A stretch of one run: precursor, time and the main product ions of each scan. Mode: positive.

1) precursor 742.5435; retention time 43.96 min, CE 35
601.434	100

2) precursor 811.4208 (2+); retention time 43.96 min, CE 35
666.443	16
680.241	47
680.946	16
722.801	14
728.082	6
736.749	100
737.449	27
788.515	22
794.044	7
1066.457	8
1164.594	10
1165.530	17
1166.485	5
1222.526	8

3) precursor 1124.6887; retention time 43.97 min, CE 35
994.579	2
995.596	8
1038.581	4
1062.659	2
1065.779	35
1066.639	100
1067.680	4
1096.617	4
1105.810	7
1106.622	27

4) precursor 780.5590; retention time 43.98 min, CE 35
341.653	49
500.487	100
502.418	37
503.239	21
518.292	21
520.364	44
597.195	29
618.097	29
618.931	23
631.409	16
633.351	19
661.472	15
720.396	15
763.268	18

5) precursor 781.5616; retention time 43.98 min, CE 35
370.854	36
500.091	77
501.365	24
502.524	27
518.266	100
520.417	17
598.825	24
616.941	21
619.115	52
679.377	16
736.003	14
737.041	23
761.882	12
763.195	21

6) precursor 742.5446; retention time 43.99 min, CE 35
601.442	100

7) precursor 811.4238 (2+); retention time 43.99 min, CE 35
666.494	11
680.261	43
681.010	14
722.802	9
728.169	6
736.772	100
737.468	32
788.469	17
794.009	9
1066.397	7
1164.528	8
1165.569	17
1166.627	6
1222.567	8

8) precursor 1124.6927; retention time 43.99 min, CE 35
995.569	7
1038.647	3
1065.729	13
1066.614	100
1067.566	4
1096.510	4
1106.538	28

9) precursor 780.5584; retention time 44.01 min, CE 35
269.262	11
291.026	15
319.355	27
379.305	47
444.373	25
499.137	15
500.534	42
502.535	37
518.333	100
520.649	80
619.071	34
722.444	22
761.382	24
763.307	30

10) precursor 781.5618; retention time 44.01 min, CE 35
447.295	27
449.451	42
501.308	63
502.232	41
503.456	99
518.347	59
519.300	35
520.288	62
521.413	87
548.001	100
572.384	48
597.311	46
619.032	79
738.283	40

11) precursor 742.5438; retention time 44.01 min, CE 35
601.456	100

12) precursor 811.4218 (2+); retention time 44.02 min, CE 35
666.307	17
680.205	50
680.873	17
722.844	13
727.848	5
736.729	100
737.522	33
788.546	28
793.655	11
1066.528	9
1164.486	9
1165.543	19
1166.567	7
1222.556	11

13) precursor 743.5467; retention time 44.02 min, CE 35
601.865	26
602.490	100

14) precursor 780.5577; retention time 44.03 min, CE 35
425.211	29
455.367	88
500.386	71
502.565	100
518.115	45
520.231	42
557.956	47
597.528	56
601.415	29
682.601	40
697.168	38
698.003	34
720.473	77
744.194	53

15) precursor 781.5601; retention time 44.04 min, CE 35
499.316	14
500.310	100
501.744	57
502.394	69
503.195	60
518.868	19
520.310	24
521.599	14
537.375	18
627.653	15
639.435	25
655.386	15
720.707	16
721.857	13

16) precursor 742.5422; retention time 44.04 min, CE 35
601.425	100

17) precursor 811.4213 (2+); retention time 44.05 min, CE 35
666.242	15
680.291	56
680.960	9
723.054	17
736.778	100
737.502	42
788.579	28
793.637	10
802.139	7
1066.576	6
1164.481	8
1165.543	18
1166.480	7
1222.539	7

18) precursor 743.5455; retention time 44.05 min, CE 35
601.507	6
602.467	100

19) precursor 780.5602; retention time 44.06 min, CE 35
379.870	21
453.320	9
500.607	100
502.317	62
503.241	6
518.138	11
520.265	23
547.953	17
597.005	12
601.888	10
680.855	26
737.549	8
742.274	7
743.838	8

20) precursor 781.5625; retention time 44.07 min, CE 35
366.961	26
487.528	25
501.322	30
502.377	53
503.371	55
518.498	32
519.741	53
520.609	100
521.436	43
553.575	29
598.367	25
602.714	24
619.752	29
664.289	38

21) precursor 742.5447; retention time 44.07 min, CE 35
601.469	100

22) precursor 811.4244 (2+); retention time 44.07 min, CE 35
666.571	10
680.400	57
722.947	18
728.132	6
736.802	100
737.504	31
788.495	23
802.084	6
1065.518	5
1066.474	8
1164.470	8
1165.461	21
1166.534	7
1222.521	7

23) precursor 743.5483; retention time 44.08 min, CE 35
601.935	38
602.549	100

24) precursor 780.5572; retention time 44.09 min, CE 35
336.870	49
491.500	68
500.509	60
520.506	77
548.130	69
597.728	81
610.263	22
615.427	11
618.986	100
633.272	52
639.262	24
692.968	40
730.261	39
737.172	33

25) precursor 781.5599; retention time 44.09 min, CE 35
500.864	36
501.604	36
502.479	49
503.355	79
518.357	31
519.353	39
520.554	68
597.406	32
598.424	29
618.301	24
642.053	18
736.889	19
759.399	100
771.787	27

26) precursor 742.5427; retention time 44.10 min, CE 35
601.397	100

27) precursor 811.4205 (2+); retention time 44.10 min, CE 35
666.444	19
680.393	61
723.007	18
728.029	7
736.793	100
737.501	33
788.521	27
793.295	7
794.092	8
1066.415	9
1164.379	8
1165.499	19
1166.534	6
1222.527	9

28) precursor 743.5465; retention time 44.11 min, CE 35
601.628	20
602.493	100

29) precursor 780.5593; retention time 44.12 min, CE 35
282.275	5
337.270	6
431.322	3
444.984	12
454.473	18
500.446	100
502.374	67
518.479	29
519.708	7
520.317	35
533.568	46
575.314	9
597.201	3
749.857	29

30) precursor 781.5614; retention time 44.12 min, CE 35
441.275	25
500.482	24
501.189	65
502.321	86
503.308	65
518.510	43
519.276	43
601.963	42
602.853	25
618.427	100
679.677	40
698.614	35
763.866	41
765.021	34

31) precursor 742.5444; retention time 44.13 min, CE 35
601.432	100

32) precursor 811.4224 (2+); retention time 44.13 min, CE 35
666.420	18
680.236	60
680.982	16
722.774	14
723.582	6
727.958	8
736.775	100
737.482	35
788.553	28
793.638	12
1066.439	9
1164.512	9
1165.509	20
1222.585	8

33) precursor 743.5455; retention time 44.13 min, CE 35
602.390	100

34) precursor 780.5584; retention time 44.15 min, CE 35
438.136	11
441.257	39
490.451	24
500.332	100
502.366	97
520.361	23
568.547	17
598.566	13
601.173	17
618.090	27
697.235	17
737.366	60
762.958	39
764.522	39

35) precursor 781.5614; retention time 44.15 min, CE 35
500.107	100
502.261	47
503.424	35
518.406	52
519.507	21
520.464	16
539.554	15
549.514	21
620.261	30
698.674	15
737.482	33
738.675	32
745.172	58
759.950	28

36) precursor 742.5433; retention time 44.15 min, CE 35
601.457	100

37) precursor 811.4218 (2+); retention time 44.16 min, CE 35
666.269	15
680.271	62
681.122	12
723.130	12
736.798	100
737.431	40
788.396	23
793.834	15
995.504	6
1066.482	8
1164.635	10
1165.557	18
1166.547	6
1222.480	9

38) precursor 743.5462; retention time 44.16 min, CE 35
601.640	19
602.484	100

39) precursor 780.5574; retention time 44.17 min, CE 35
455.518	14
498.475	5
500.347	56
502.407	100
518.154	44
520.415	76
597.738	7
617.344	12
618.816	10
697.500	7
737.139	12
753.324	8
762.794	15
764.679	11

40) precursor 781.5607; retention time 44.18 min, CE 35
322.106	16
443.457	22
458.025	17
500.390	100
501.218	17
502.274	66
503.318	32
518.447	31
519.532	11
520.520	46
521.445	27
548.775	88
597.549	12
598.326	20

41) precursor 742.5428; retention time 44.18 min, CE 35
601.517	100

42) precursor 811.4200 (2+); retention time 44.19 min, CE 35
666.222	13
680.203	47
680.962	18
722.778	12
728.046	8
736.739	100
737.482	35
788.439	16
793.774	11
1066.551	8
1164.576	9
1165.509	14
1166.599	6
1222.505	7

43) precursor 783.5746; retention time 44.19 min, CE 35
372.987	27
453.354	32
460.326	26
488.224	25
502.394	79
503.324	74
520.326	40
521.176	100
553.542	48
559.154	32
571.124	20
621.628	40
638.529	28
642.319	82

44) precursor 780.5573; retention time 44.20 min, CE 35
243.063	14
491.292	22
500.305	100
502.500	25
518.197	19
520.539	38
548.174	54
549.472	15
577.693	6
707.454	17
712.784	11
719.634	24
722.650	9
761.198	40

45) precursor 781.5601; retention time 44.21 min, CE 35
390.107	19
479.281	20
493.248	12
499.447	19
500.232	87
502.264	100
518.426	14
520.846	24
597.633	10
598.424	49
601.554	15
639.372	28
722.399	27
759.721	15

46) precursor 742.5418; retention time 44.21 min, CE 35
601.448	100

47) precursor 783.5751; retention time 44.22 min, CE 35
453.234	8
455.329	11
457.670	25
494.363	10
502.350	40
503.488	100
506.291	11
520.662	16
553.594	27
642.030	11
642.733	9
719.633	10
765.408	18
780.329	16

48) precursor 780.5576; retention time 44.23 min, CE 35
338.755	22
500.217	100
502.313	96
518.261	42
519.900	13
547.581	9
548.417	60
618.688	13
638.675	8
697.280	19
706.954	10
722.252	27
724.737	14
749.031	74

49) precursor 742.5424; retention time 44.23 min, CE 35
601.445	100

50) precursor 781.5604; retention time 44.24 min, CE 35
455.388	35
500.098	73
501.099	58
503.397	54
518.358	100
520.302	67
598.490	26
601.083	28
618.439	24
640.051	30
641.382	42
667.177	26
737.042	25
763.603	75

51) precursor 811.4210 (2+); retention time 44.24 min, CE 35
666.232	9
680.411	62
723.089	14
736.424	16
737.047	100
738.013	7
788.510	23
793.861	12
802.080	4
1066.585	6
1164.508	8
1165.542	21
1166.536	7
1222.553	7

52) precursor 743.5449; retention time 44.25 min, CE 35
601.452	10
602.517	100

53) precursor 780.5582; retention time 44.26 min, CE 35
385.988	10
480.960	8
498.311	12
500.360	100
502.383	83
518.519	9
597.601	12
617.577	19
618.694	27
659.754	20
697.621	10
727.503	10
744.215	15
749.069	9

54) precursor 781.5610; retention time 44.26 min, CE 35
500.331	51
501.448	70
502.531	89
503.292	100
518.312	43
519.093	23
520.451	55
521.313	59
533.582	16
582.907	47
598.120	18
698.596	22
706.653	50
707.926	34

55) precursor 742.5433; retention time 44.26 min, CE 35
601.499	100

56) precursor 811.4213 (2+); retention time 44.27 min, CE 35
666.238	10
680.385	61
722.986	13
728.120	6
736.942	100
737.958	7
788.554	23
793.658	7
1066.556	5
1164.473	8
1165.557	16
1166.596	5
1221.548	4
1222.538	9

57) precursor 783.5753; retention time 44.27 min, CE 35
317.306	25
453.157	19
465.417	19
491.367	45
502.290	96
503.207	80
520.604	21
521.476	100
621.429	18
642.360	18
647.393	27
726.887	31
741.181	24
765.295	54

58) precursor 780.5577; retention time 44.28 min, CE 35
311.303	31
455.261	24
467.464	22
500.296	95
502.313	100
518.451	43
520.296	25
548.221	62
572.300	32
595.257	86
597.374	31
601.529	47
635.889	42
699.628	65

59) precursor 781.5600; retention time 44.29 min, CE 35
500.528	58
501.403	64
502.365	100
503.372	29
518.374	40
520.892	43
548.306	16
597.104	14
619.353	27
698.167	13
722.460	20
737.290	15
761.941	42
763.693	11

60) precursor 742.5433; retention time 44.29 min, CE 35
601.418	100

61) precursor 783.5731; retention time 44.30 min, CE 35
317.323	21
346.313	14
453.354	53
502.274	94
503.382	100
520.343	75
521.505	59
533.452	18
553.331	45
559.288	25
600.559	15
700.867	38
737.111	18
741.137	14

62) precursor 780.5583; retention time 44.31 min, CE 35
290.023	17
319.308	12
364.295	16
395.208	14
490.998	100
498.098	17
500.225	61
502.301	76
518.300	35
520.329	67
555.525	12
618.649	37
697.687	24
763.506	17

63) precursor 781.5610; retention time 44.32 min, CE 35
456.345	37
492.743	13
500.560	100
502.274	63
503.578	29
518.575	47
520.254	91
521.484	77
595.014	14
597.299	21
601.393	31
619.287	38
681.143	36
761.776	15

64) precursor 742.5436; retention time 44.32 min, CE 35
601.411	100

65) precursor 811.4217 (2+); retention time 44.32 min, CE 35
666.526	12
680.375	57
722.984	19
728.275	8
736.776	100
737.475	35
788.539	25
793.489	11
802.065	5
1066.526	8
1164.618	9
1165.575	15
1166.516	6
1222.517	8

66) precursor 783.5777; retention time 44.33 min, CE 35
317.189	36
393.021	24
453.281	20
502.386	89
503.525	69
520.423	76
521.502	100
527.490	28
582.510	18
642.654	54
728.009	25
739.519	37
750.797	20
765.525	17

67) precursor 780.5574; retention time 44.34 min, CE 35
267.141	6
478.311	6
490.275	9
498.250	4
500.230	100
502.130	23
518.502	17
520.368	54
523.233	7
597.427	27
640.312	17
682.694	5
737.089	12
763.686	15

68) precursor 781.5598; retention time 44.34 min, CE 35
407.499	29
411.322	17
442.358	24
475.254	44
492.548	34
500.421	100
502.461	41
503.522	26
521.544	70
598.442	16
601.447	18
675.134	22
683.694	15
763.412	24

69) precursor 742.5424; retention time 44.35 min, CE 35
601.463	100

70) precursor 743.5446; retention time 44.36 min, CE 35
601.957	37
602.621	100

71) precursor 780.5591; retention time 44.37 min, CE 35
350.749	62
443.201	15
478.437	17
500.484	86
502.348	100
503.673	10
518.373	43
520.364	48
549.104	71
660.712	29
697.636	18
744.605	25
759.004	61
762.786	34

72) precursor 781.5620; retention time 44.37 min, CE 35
455.252	24
500.374	55
501.319	100
502.250	65
503.491	15
507.539	16
519.318	22
520.229	37
521.310	17
598.186	8
618.379	18
721.228	16
737.591	8
764.674	12

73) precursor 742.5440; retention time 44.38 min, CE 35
601.398	100

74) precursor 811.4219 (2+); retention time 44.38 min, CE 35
666.288	12
679.828	7
680.453	41
723.008	18
728.158	4
736.469	19
737.085	100
788.576	23
793.683	7
1066.572	9
1164.622	8
1165.533	17
1166.588	5
1222.507	6

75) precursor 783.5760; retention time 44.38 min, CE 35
351.209	30
366.218	79
491.650	29
502.178	49
503.226	83
520.562	52
521.233	84
527.374	36
553.965	100
603.712	61
647.338	39
755.822	31
764.251	37
766.184	26

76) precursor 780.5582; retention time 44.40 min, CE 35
375.132	13
438.493	18
491.220	67
491.899	30
500.406	100
502.610	29
518.240	33
520.416	90
590.503	16
597.517	36
617.487	23
618.279	21
760.204	17
761.304	24

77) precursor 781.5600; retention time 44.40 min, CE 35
325.243	27
500.496	100
501.474	58
502.379	44
519.499	28
520.363	40
521.526	55
553.763	50
618.826	20
619.989	30
640.996	30
683.134	25
713.392	21
737.392	42

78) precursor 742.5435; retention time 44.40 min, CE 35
601.426	100

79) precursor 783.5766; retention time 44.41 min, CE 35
460.231	21
502.342	77
503.207	56
520.415	61
528.147	17
553.600	100
556.445	18
599.192	17
600.460	20
601.432	24
641.489	23
642.519	88
659.339	29
747.226	17

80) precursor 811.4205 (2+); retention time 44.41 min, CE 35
666.411	18
680.410	62
722.823	15
728.539	5
736.856	100
737.517	30
788.508	24
793.634	11
1066.484	7
1164.454	7
1165.482	20
1166.476	6
1221.506	5
1222.621	7

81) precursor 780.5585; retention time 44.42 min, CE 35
446.505	31
500.427	100
502.213	68
502.970	73
505.049	16
518.468	48
520.358	30
597.484	35
618.899	19
652.683	23
661.691	18
697.491	15
737.391	42
738.456	20

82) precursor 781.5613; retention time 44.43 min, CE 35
500.410	100
501.135	16
502.408	71
503.433	19
518.412	45
519.348	19
520.314	55
521.389	33
597.326	12
598.495	16
624.311	13
650.354	16
680.764	18
737.279	11

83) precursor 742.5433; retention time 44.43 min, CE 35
601.420	100

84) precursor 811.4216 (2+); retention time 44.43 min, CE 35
666.188	10
680.396	46
722.787	9
723.589	3
736.966	100
788.492	17
793.694	7
995.482	3
1065.461	3
1066.529	5
1164.580	7
1165.576	12
1166.489	5
1222.482	5

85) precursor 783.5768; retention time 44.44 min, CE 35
317.300	13
362.368	35
397.244	17
471.318	56
502.488	85
503.542	39
505.426	25
520.181	100
521.291	39
603.434	27
615.392	19
642.261	44
741.225	11
765.376	36

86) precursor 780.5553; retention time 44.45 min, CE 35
399.308	11
500.378	80
502.403	100
518.328	29
540.142	10
571.051	26
572.665	22
601.483	20
638.233	19
722.674	14
734.680	23
736.331	16
737.488	24
762.628	23

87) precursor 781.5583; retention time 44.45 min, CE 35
425.201	25
455.519	36
498.453	22
500.213	22
501.458	89
502.450	42
503.536	96
518.341	100
520.504	53
521.235	38
640.015	44
699.893	21
762.410	37
763.168	41

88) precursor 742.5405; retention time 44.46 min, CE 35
601.417	100

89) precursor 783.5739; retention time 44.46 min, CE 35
453.239	15
502.245	38
503.587	59
520.481	35
521.416	12
554.121	100
600.390	45
642.438	40
657.774	12
747.283	22
750.995	12
761.953	38
764.586	16
766.212	15

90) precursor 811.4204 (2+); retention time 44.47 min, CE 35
666.253	10
680.275	53
681.118	23
722.825	11
728.166	6
736.799	100
737.510	38
788.487	22
793.635	12
1066.507	7
1164.505	8
1165.543	22
1166.518	6
1222.591	7

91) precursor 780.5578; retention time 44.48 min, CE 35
425.517	100
500.025	95
502.560	15
518.382	61
520.246	71
597.530	58
635.260	98
660.490	60
681.155	26
743.005	91
762.091	45

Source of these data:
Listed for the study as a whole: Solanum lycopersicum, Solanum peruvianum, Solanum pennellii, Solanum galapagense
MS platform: LTQ-FT (Thermo Fisher Scientific)
Run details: organism: Solanum peruvianum; tissue: fruit; cultivar: LA0372
Title: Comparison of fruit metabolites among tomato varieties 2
